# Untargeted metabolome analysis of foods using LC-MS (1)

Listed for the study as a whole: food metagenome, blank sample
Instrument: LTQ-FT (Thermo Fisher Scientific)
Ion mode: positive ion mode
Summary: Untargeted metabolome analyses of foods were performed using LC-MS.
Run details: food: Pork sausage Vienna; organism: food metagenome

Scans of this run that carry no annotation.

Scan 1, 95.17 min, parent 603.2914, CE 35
dominant, above 70% of base peak: 361.3864 | major, 30-70%: 269.2482 / 287.2575 / 585.5029 | minor, 10-30%: 317.1905 / 334.9470 | trace, below 10%: 185.2064 / 189.0557 / 261.1624 / 271.3286 / 321.3533 / 343.3359 / 415.3044 / 441.4532 / 467.2379 / 470.2083 / 489.3566 / 517.2612 / 518.2955 / 521.5845 / 584.8260 / 593.4542

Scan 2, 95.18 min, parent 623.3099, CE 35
dominant, above 70% of base peak: 538.3602 | minor, 10-30%: 312.2624 / 453.2472 / 510.3058 | trace, below 10%: 227.1323 / 364.2874 / 390.2426 / 475.3321 / 494.4108 / 565.3320

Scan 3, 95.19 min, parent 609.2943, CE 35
dominant, above 70% of base peak: 524.2981 / 538.3355 | major, 30-70%: 461.2313 | minor, 10-30%: 237.1115 / 298.2161 / 312.3111 / 376.2407 / 390.2288 / 453.1964 | trace, below 10%: 227.1318 / 425.2834 / 496.2377 / 510.2768 / 540.1298

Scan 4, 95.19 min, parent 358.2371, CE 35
dominant, above 70% of base peak: 285.0985 | major, 30-70%: 134.8872 / 257.1204 | minor, 10-30%: 161.0202 / 173.0501 / 175.0455 / 267.2120 / 287.2856 | trace, below 10%: 149.0700 / 177.0348 / 187.0050 / 236.1199 / 237.1525 / 339.3092 / 340.3446 / 341.2950

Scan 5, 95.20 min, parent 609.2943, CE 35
dominant, above 70% of base peak: 524.2337 / 538.3002 | major, 30-70%: 461.2847 / 525.3725 / 539.3329 | minor, 10-30%: 237.1638 / 298.1941 / 312.2989 / 376.2996 / 390.1581 / 453.1505 / 462.3484 | trace, below 10%: 227.0500 / 299.3053 / 364.3010 / 425.2330 / 454.1742 / 496.4453 / 510.3444

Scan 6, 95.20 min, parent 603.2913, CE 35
dominant, above 70% of base peak: 269.2941 / 361.3506 | major, 30-70%: 287.2800 / 585.3374 | minor, 10-30%: 317.2022 / 334.8732 / 441.3147 | trace, below 10%: 259.2870 / 261.0846 / 299.3192 / 343.2156 / 517.4178 / 568.3629 / 577.7285 / 584.4976 / 586.4194

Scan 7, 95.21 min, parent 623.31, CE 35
dominant, above 70% of base peak: 538.3533 | minor, 10-30%: 312.1448 / 453.2535 / 510.2829 | trace, below 10%: 227.1481 / 364.1873 / 390.2576

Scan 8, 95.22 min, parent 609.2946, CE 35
dominant, above 70% of base peak: 524.2278 / 538.2645 | major, 30-70%: 461.2980 / 525.3162 / 539.4006 | minor, 10-30%: 237.2193 / 298.2071 / 312.2064 / 376.2717 / 390.2582 / 453.2094 | trace, below 10%: 227.1031 / 364.2056 / 377.3903 / 391.3126 / 425.2973 / 426.1816 / 454.2951 / 462.3367 / 496.2890 / 510.2643 / 540.3370

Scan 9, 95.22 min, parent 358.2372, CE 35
dominant, above 70% of base peak: 285.2266 | minor, 10-30%: 135.0150 / 161.0183 / 175.0792 / 257.1264 / 267.2484 | trace, below 10%: 148.9447 / 173.0758 / 185.0151 / 187.1653 / 189.0375 / 236.2774 / 237.1796 / 287.2773 / 327.8533 / 340.3572 / 341.4059

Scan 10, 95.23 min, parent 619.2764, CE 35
dominant, above 70% of base peak: 335.2362 / 603.3215 | major, 30-70%: 308.1462 / 309.2651 / 334.1986 | minor, 10-30%: 299.2356 / 361.3751 / 506.9053 / 507.8030 / 535.4525 | trace, below 10%: 269.1130 / 277.1600 / 287.1860 / 310.0793 / 336.0843 / 349.1469 / 372.3190 / 437.1909 / 458.4880 / 465.2853 / 472.3930 / 489.2294 / 494.4530 / 508.5554 / 534.6172 / 565.4220 / 572.6575 / 592.5968

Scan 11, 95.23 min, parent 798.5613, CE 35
dominant, above 70% of base peak: 780.5923 | minor, 10-30%: 708.3155 / 730.9850 / 755.8160 | trace, below 10%: 333.1786 / 353.1473 / 534.9738 / 619.7370 / 713.2791 / 752.1320

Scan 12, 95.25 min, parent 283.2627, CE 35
dominant, above 70% of base peak: 265.1879 | minor, 10-30%: 199.1726 / 247.2382 | trace, below 10%: 171.0663 / 185.1206 / 213.2337 / 227.0846

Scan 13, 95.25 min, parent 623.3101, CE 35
dominant, above 70% of base peak: 538.2943 | minor, 10-30%: 312.2448 / 453.2445 / 510.3038 | trace, below 10%: 227.2115 / 277.2281 / 364.2617 / 390.2921 / 475.4861 / 501.3572 / 520.3698

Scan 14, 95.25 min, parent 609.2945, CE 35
dominant, above 70% of base peak: 524.2521 / 538.2907 | major, 30-70%: 461.2554 / 525.3129 / 539.3795 | minor, 10-30%: 237.1318 / 298.2201 / 312.2637 / 376.1368 / 390.1895 / 453.2105 | trace, below 10%: 227.0314 / 348.2292 / 350.2078 / 364.2269 / 425.1564 / 454.2557 / 462.3065 / 496.3024 / 510.3993

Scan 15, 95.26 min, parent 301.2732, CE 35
dominant, above 70% of base peak: 284.1039 | major, 30-70%: 252.7652 | minor, 10-30%: 180.1094 / 267.1794 / 271.2716 / 275.1333 / 284.8477 | trace, below 10%: 111.8955 / 122.0418 / 206.7752 / 213.0864 / 243.2565 / 257.8711

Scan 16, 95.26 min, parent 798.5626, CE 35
dominant, above 70% of base peak: 780.5472 | trace, below 10%: 604.3257 / 685.5645 / 737.3461

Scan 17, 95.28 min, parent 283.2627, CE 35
dominant, above 70% of base peak: 265.2661 | minor, 10-30%: 247.1895 | trace, below 10%: 171.0938 / 185.0901 / 199.0345 / 213.1420 / 227.1245

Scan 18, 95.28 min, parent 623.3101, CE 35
dominant, above 70% of base peak: 538.2697 | major, 30-70%: 539.3342 | minor, 10-30%: 312.1940 / 453.2224 / 510.3222 | trace, below 10%: 227.0969 / 364.3430 / 390.1636 / 475.4153 / 511.3876 / 520.3583

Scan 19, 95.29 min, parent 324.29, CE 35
dominant, above 70% of base peak: 268.1998 | trace, below 10%: 306.2489

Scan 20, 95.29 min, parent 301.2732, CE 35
dominant, above 70% of base peak: 284.1074 | minor, 10-30%: 284.7703 | trace, below 10%: 130.0561 / 201.0814 / 224.2014 / 231.0261 / 275.1092

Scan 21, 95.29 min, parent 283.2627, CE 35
dominant, above 70% of base peak: 266.2294 | minor, 10-30%: 248.1722 | trace, below 10%: 186.1668 / 200.1241 / 213.9751 / 228.0823

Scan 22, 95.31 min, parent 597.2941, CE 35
dominant, above 70% of base peak: 512.2499 | major, 30-70%: 513.2715 | minor, 10-30%: 251.1483 | trace, below 10%: 338.2419 / 390.3391 / 427.1731 / 484.2968

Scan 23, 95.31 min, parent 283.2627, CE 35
dominant, above 70% of base peak: 265.1624 | minor, 10-30%: 199.1127 / 247.2647 | trace, below 10%: 171.0761 / 185.0944 / 213.1241 / 227.1367

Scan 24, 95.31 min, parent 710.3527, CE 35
dominant, above 70% of base peak: 597.2690 | trace, below 10%: 512.3131 / 623.3108 / 692.5724

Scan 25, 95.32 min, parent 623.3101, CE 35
dominant, above 70% of base peak: 538.2748 | major, 30-70%: 539.3096 | minor, 10-30%: 312.1697 / 453.2014 / 510.2570 / 511.3684 | trace, below 10%: 227.1210 / 313.3425 / 364.2175 / 390.2125 / 454.2153 / 475.4316 / 494.3530

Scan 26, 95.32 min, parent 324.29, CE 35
dominant, above 70% of base peak: 268.1100

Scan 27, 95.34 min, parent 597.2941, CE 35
dominant, above 70% of base peak: 512.2667 | major, 30-70%: 513.2761 | minor, 10-30%: 251.2394 / 427.1793 / 484.3226 | trace, below 10%: 338.2043 / 364.2018 / 390.2419

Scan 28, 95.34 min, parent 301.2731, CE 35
dominant, above 70% of base peak: 283.1833

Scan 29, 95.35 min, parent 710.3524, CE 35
dominant, above 70% of base peak: 597.2211 | trace, below 10%: 512.3069 / 701.0662

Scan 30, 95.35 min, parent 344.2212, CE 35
dominant, above 70% of base peak: 222.1599 / 314.2518 | major, 30-70%: 135.0302 / 241.1393 / 259.0695 / 326.0352 | minor, 10-30%: 144.9267 / 154.1878 / 168.1040 / 175.1939 / 211.1122 / 229.1147 | trace, below 10%: 172.9582 / 187.1157 / 213.1236 / 280.1628 / 295.0556

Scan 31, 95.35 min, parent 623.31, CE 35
dominant, above 70% of base peak: 538.2798 | major, 30-70%: 539.3270 | minor, 10-30%: 312.1682 / 453.2037 / 510.2908 | trace, below 10%: 227.0269 / 313.1948 / 364.2997 / 390.2244 / 425.2177 / 454.1844 / 494.3856 / 511.3738 / 520.3215

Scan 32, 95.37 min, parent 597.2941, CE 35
dominant, above 70% of base peak: 512.2916 | major, 30-70%: 513.2623 | minor, 10-30%: 251.1539 / 427.1158 | trace, below 10%: 338.1942 / 390.2802 / 428.2021 / 484.2426

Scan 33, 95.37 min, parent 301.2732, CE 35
dominant, above 70% of base peak: 283.2268 | trace, below 10%: 226.2261

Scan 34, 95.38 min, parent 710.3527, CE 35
dominant, above 70% of base peak: 597.2750 | minor, 10-30%: 512.2582 | trace, below 10%: 623.1844

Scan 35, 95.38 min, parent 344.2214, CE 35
dominant, above 70% of base peak: 222.2409 / 314.3672 | major, 30-70%: 135.0296 / 241.1793 / 326.3289 | minor, 10-30%: 211.1497 / 229.1282 / 259.1281 | trace, below 10%: 97.9907 / 112.0172 / 144.9696 / 161.2028 / 168.1566 / 175.1127 / 201.0255 / 231.2417 / 250.2329 / 312.8639 / 325.2024 / 327.1963

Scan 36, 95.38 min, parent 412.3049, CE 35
dominant, above 70% of base peak: 394.2704 | major, 30-70%: 129.9179 / 148.0200 / 265.2111 | minor, 10-30%: 366.3433 | trace, below 10%: 247.2901

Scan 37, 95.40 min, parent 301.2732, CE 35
dominant, above 70% of base peak: 283.1554

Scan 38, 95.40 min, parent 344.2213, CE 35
dominant, above 70% of base peak: 222.2101 / 314.3181 | major, 30-70%: 241.1075 / 259.3025 / 326.3698 | minor, 10-30%: 134.8619 / 153.9416 / 211.1194 | trace, below 10%: 106.0258 / 168.1013 / 213.1156 / 229.0235 / 233.0275 / 295.0573 / 296.1803 / 299.3742 / 312.1347

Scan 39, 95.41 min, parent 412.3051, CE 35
dominant, above 70% of base peak: 394.3117 | major, 30-70%: 129.9979 / 148.0104 / 265.3312 / 366.3413 | minor, 10-30%: 247.2538 / 393.7046

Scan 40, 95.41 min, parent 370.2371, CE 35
dominant, above 70% of base peak: 248.2317 / 255.1644 | major, 30-70%: 135.0478 | minor, 10-30%: 215.1591 / 257.0784 / 283.1786 | trace, below 10%: 253.1479 / 265.2009 / 343.4091

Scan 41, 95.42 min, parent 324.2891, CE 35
dominant, above 70% of base peak: 268.1741

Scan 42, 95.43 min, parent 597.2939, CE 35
dominant, above 70% of base peak: 512.2369 | minor, 10-30%: 251.2786 / 427.2612 / 484.2933 | trace, below 10%: 286.1434 / 338.2283 / 390.1980 / 399.2425

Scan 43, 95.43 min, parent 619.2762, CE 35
dominant, above 70% of base peak: 308.1263 / 334.2354 | trace, below 10%: 299.3283 / 309.2498 / 335.2859 / 372.2911 / 457.3101 / 471.4106

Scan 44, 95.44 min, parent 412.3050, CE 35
dominant, above 70% of base peak: 394.2156 | major, 30-70%: 147.9940 / 265.2932 / 366.3868 | minor, 10-30%: 130.0547 / 247.3073

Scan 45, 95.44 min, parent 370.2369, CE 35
dominant, above 70% of base peak: 248.2698 | major, 30-70%: 135.0545 / 215.1359 / 255.1879 | minor, 10-30%: 257.0721 / 283.1765 | trace, below 10%: 148.9686 / 265.1270

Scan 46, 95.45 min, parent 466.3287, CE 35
dominant, above 70% of base peak: 448.2972 | major, 30-70%: 423.3131 | trace, below 10%: 311.3812

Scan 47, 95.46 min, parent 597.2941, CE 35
dominant, above 70% of base peak: 512.2653 | minor, 10-30%: 251.2212 / 427.2398 | trace, below 10%: 286.2723 / 338.1805 / 390.2134 / 399.2196 / 484.3058

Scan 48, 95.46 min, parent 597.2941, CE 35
dominant, above 70% of base peak: 513.2482 | minor, 10-30%: 251.1885 / 485.3549 / 512.2578 / 514.2573 | trace, below 10%: 252.1978 / 366.2800 / 391.3130 / 427.2504 / 428.2182 / 429.2369 / 476.3209

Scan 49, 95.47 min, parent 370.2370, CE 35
dominant, above 70% of base peak: 248.2695 | major, 30-70%: 135.0931 / 215.1159 / 255.1857 / 283.1747 | minor, 10-30%: 257.1647 | trace, below 10%: 149.0880 / 265.1624 / 352.3256

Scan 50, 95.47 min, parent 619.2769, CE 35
dominant, above 70% of base peak: 334.1656 | major, 30-70%: 308.2541 | trace, below 10%: 324.2634 / 335.0528 / 534.3978 / 601.5583

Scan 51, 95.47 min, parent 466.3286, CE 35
dominant, above 70% of base peak: 448.3114 | minor, 10-30%: 423.3623
